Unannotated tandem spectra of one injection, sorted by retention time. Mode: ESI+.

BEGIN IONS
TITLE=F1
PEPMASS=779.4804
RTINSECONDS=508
779.491 100
469.277 10
333.204 8
777.472 4
604.448 4
681.409 3
551.285 3
226.961 3
137.057 3
297.132 3
END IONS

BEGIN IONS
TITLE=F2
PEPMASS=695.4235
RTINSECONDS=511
695.434 100
497.304 16
439.191 6
313.274 5
499.312 4
498.314 3
256.165 3
226.964 2
440.200 2
382.854 2
END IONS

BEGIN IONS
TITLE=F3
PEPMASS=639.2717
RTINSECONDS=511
565.240 100
466.230 85
538.255 83
465.228 80
521.252 77
451.209 75
539.259 69
503.244 55
494.259 54
493.266 51
END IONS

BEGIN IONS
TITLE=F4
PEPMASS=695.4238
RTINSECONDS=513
695.431 100
497.303 12
439.189 8
440.193 5
255.148 4
498.309 4
181.145 4
222.122 3
135.121 3
220.936 3
END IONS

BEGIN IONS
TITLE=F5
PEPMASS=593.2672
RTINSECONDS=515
593.275 100
533.250 15
534.256 7
591.257 5
460.222 5
591.427 5
461.239 4
505.229 4
565.276 3
158.964 3
END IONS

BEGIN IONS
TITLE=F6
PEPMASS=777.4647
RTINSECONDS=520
777.473 100
469.278 20
775.458 14
600.447 9
331.190 7
773.497 7
763.508 6
551.278 6
269.231 6
428.274 6
END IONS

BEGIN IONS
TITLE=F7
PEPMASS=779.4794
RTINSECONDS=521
779.490 100
777.473 43
275.194 6
469.279 5
551.281 5
285.242 4
603.459 4
313.267 4
470.278 4
333.192 4
END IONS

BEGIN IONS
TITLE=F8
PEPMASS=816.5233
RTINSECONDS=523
497.309 100
313.275 99
816.527 95
476.329 51
779.478 47
498.313 43
577.428 43
697.406 42
813.476 40
389.268 39
END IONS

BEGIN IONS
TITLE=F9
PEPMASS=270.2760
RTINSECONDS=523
270.279 100
143.964 7
245.887 6
207.865 6
93.074 6
261.032 6
149.130 5
211.975 5
251.124 5
156.108 5
END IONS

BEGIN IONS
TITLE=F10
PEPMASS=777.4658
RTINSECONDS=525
777.476 100
469.279 32
549.263 12
439.346 10
470.282 9
550.266 7
775.512 7
335.230 7
221.160 6
774.555 6
END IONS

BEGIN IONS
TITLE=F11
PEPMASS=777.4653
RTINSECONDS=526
777.475 100
469.278 15
549.266 5
331.189 3
470.276 3
243.082 3
553.307 3
332.186 3
285.241 2
313.268 2
END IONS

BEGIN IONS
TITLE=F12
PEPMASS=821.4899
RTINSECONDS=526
821.501 100
497.304 24
575.396 10
679.402 9
347.185 8
285.241 5
566.254 5
649.398 5
545.378 4
303.191 4
END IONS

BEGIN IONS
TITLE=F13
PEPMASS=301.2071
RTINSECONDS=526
301.211 100
258.250 29
257.246 8
240.242 5
207.215 3
110.108 3
285.905 3
270.283 3
160.117 3
253.885 3
END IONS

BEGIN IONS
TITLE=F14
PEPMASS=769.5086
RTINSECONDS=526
769.518 100
766.471 21
285.247 15
575.418 15
308.261 13
365.235 12
272.260 11
286.248 11
300.296 10
559.477 10
END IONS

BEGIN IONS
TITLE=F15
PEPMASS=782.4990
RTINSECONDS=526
778.472 100
779.483 65
469.278 50
780.500 42
470.278 32
553.294 24
471.273 22
158.966 20
621.482 18
619.460 18
END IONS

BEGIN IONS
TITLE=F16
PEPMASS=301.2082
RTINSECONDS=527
301.211 100
258.250 31
257.247 28
240.241 6
283.172 4
258.798 4
167.190 4
123.117 4
275.263 4
157.146 4
END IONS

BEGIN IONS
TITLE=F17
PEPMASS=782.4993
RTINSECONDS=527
782.509 100
779.482 31
553.294 26
469.273 24
778.474 24
313.276 23
335.211 20
601.437 19
301.171 17
520.371 16
END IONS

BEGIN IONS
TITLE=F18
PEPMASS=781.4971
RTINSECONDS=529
781.506 100
778.479 46
777.476 39
469.277 30
779.483 29
313.271 11
285.244 11
363.206 9
523.250 9
621.470 7
END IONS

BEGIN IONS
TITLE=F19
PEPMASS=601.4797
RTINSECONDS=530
601.487 100
313.270 13
562.366 11
142.120 11
469.933 11
407.243 10
529.835 10
439.350 10
460.256 9
485.789 9
END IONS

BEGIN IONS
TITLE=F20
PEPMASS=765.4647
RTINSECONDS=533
765.473 100
497.306 15
226.949 7
605.474 5
587.467 5
313.272 5
509.232 4
763.515 4
288.918 4
159.114 4
END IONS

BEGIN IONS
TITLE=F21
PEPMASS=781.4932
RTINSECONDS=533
777.470 100
779.484 64
553.288 59
313.267 48
778.469 46
601.462 41
469.276 37
291.191 33
231.165 33
351.228 33
END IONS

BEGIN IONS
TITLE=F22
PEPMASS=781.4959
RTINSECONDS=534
781.506 100
601.440 11
779.485 10
603.451 9
602.462 9
469.276 9
313.276 7
619.454 7
778.477 7
470.289 6
END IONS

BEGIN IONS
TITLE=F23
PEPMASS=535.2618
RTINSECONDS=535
535.269 100
506.234 14
507.281 14
447.220 13
508.273 8
533.326 8
434.244 7
436.260 6
95.087 6
511.038 5
END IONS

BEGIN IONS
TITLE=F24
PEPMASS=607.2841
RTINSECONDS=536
607.291 100
533.253 11
535.270 8
534.256 6
536.271 4
461.233 3
460.225 3
462.236 2
537.277 1
519.232 1
END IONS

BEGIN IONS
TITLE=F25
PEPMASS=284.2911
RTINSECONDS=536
284.294 100
207.048 5
261.041 4
172.165 4
150.138 3
225.194 3
268.297 3
282.161 3
227.011 3
191.175 3
END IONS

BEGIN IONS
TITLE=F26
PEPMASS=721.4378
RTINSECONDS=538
721.448 100
465.199 18
239.232 16
465.235 12
475.326 10
497.303 9
718.815 9
466.211 9
583.198 9
555.173 8
END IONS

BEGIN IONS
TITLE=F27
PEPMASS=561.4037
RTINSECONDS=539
561.411 100
333.208 26
334.214 13
558.347 10
515.340 10
275.206 8
109.100 8
285.255 8
345.100 8
533.778 7
END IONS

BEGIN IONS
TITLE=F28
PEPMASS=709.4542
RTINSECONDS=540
709.463 100
705.539 3
707.430 3
375.749 3
397.323 3
337.149 2
294.082 2
707.479 2
557.064 2
137.097 2
END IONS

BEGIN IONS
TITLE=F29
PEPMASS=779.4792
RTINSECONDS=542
779.488 100
777.472 23
776.478 13
775.473 13
551.276 11
333.189 8
578.445 6
469.272 6
775.934 6
498.918 5
END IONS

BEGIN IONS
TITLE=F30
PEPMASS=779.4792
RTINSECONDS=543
779.491 100
470.278 23
469.270 21
279.117 19
777.480 18
580.468 17
775.468 16
776.558 15
620.472 14
313.285 13
END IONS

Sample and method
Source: Cyanobacteria
Instrument: maXis
Preparation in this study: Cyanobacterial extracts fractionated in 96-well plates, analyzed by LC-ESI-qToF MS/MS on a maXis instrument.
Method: LC-ESI-qToF MS/MS, maXis
Data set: Cyanobacteria
